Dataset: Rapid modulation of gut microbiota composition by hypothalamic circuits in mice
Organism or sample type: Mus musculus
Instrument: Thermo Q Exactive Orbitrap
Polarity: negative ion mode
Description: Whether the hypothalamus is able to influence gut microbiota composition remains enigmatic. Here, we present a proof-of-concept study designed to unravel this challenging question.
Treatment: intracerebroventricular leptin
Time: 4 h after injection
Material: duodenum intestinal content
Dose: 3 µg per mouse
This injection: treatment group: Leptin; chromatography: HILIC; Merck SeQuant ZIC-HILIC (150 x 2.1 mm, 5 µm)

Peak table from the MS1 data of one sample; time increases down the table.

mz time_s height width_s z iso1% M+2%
352.1223 159 3.4e5 19 - - -
510.2890 159 2.5e5 19 - - -
202.0728 159 2.3e5 16 - - -
431.1923 159 2.2e5 19 - - -
369.2144 159 2.2e5 13 - - -
245.9843 159 2.0e5 13 - - -
84.0096 159 1.9e5 16 - - -
217.0356 159 1.7e5 10 - - -
316.1514 159 1.1e5 13 - - -
137.0368 159 1.1e5 19 - - -
609.3665 159 9.4e4 13 - - -
298.1771 159 9.3e4 20 - - -
408.2062 159 9.2e4 13 - - -
140.0114 159 8.1e4 46 - - -
127.0162 159 7.2e4 62 - - -
69.0094 159 7.1e4 58 - - -
137.0005 159 5.7e4 58 - - -
303.0833 159 5.5e4 42 - - -
106.0058 159 5.4e4 94 - - -
242.9969 162 5.4e5 19 - - -
154.9854 162 3.4e5 19 - - -
527.2962 162 8.4e4 19 - - -
178.0522 162 3.8e4 42 - - -
293.0777 166 5.0e5 13 - - -
182.9816 166 3.3e5 71 - - -
419.2287 166 2.6e5 16 1 19 -
90.9955 166 4.6e4 52 - - -
190.0729 169 7.1e5 13 - - -
362.1641 169 4.5e5 26 - - -
134.0504 169 4.4e5 13 - - -
308.0986 169 3.8e5 16 - - -
257.0779 169 3.2e5 13 - - -
206.9973 169 3.0e5 19 - - -
191.0319 169 2.2e5 13 - - -
174.0417 169 1.5e5 19 - - -
292.1223 169 1.5e5 19 - - -
472.2550 169 1.4e5 13 - - -
166.0100 169 1.3e5 13 - - -
244.0287 169 1.3e5 13 - - -
193.0512 169 1.0e5 19 - - -
129.0337 169 9.5e4 13 - - -
727.5293 169 8.6e4 23 - - -
314.1722 169 8.4e4 13 - - -
162.0572 169 6.9e4 23 - - -
187.0259 169 6.7e4 19 - - -
122.0009 169 6.4e4 117 - - -
188.0572 169 6.3e4 23 - - -
312.0310 169 6.1e4 16 - - -
320.1174 172 6.4e5 16 - - -
175.0257 172 4.9e5 13 - - -
289.0861 172 4.8e5 13 - - -
164.0130 172 4.6e5 16 - - -
328.1876 172 4.5e5 13 - - -
325.1019 172 4.4e5 10 - - -
254.0491 172 4.1e5 16 - - -
196.0211 172 3.5e5 10 - - -
179.0030 172 2.6e5 16 - - -
138.0572 172 2.6e5 19 - - -
231.9319 172 2.5e5 52 - - -
318.1017 172 2.5e5 16 - - -
348.0469 172 2.2e5 13 - - -
163.0484 172 1.6e5 13 - - -
332.1176 172 1.6e5 26 - - -
322.1332 172 1.5e5 23 - - -
271.0484 172 1.4e5 13 - - -
118.0240 172 1.3e5 39 - - -
351.0181 172 1.3e5 13 - - -
250.0753 172 1.3e5 13 - - -
288.1022 172 1.2e5 16 - - -
294.1382 172 1.1e5 10 - - -
699.4988 172 1.0e5 19 - - -
352.0709 172 9.5e4 13 - - -
165.0315 172 8.4e4 52 - - -
380.1749 172 8.1e4 13 - - -
430.1802 172 8.1e4 16 - - -
287.0072 172 5.9e4 13 - - -
109.0419 172 5.8e4 85 - - -
85.0048 172 5.7e4 74 - - -
386.1925 172 5.0e4 19 - - -
268.9972 172 4.6e4 16 - - -
208.0656 172 4.5e4 23 - - -
457.2081 172 3.9e4 26 - - -
188.0106 172 3.8e4 22 - - -
187.8617 172 2.8e4 19 - - -
336.1487 175 5.3e5 19 1 13 -
210.0568 175 3.3e5 13 - - -
509.2751 175 2.3e5 19 - - -
161.0417 175 2.2e5 13 - - -
335.0230 175 1.7e5 16 - - -
401.1817 175 1.5e5 19 - - -
91.9913 175 1.4e5 48 - - -
201.0888 175 1.1e5 13 - - -
413.1817 175 4.6e4 16 - - -
88.0045 175 4.4e4 23 - - -
100.0048 175 3.9e4 19 - - -
159.0310 178 6.7e5 10 1 21 -
251.0594 178 4.7e5 19 - - -
278.1066 178 4.5e5 19 1 16 -
146.0470 178 3.3e5 13 - - -
273.1089 178 3.0e5 16 - - -
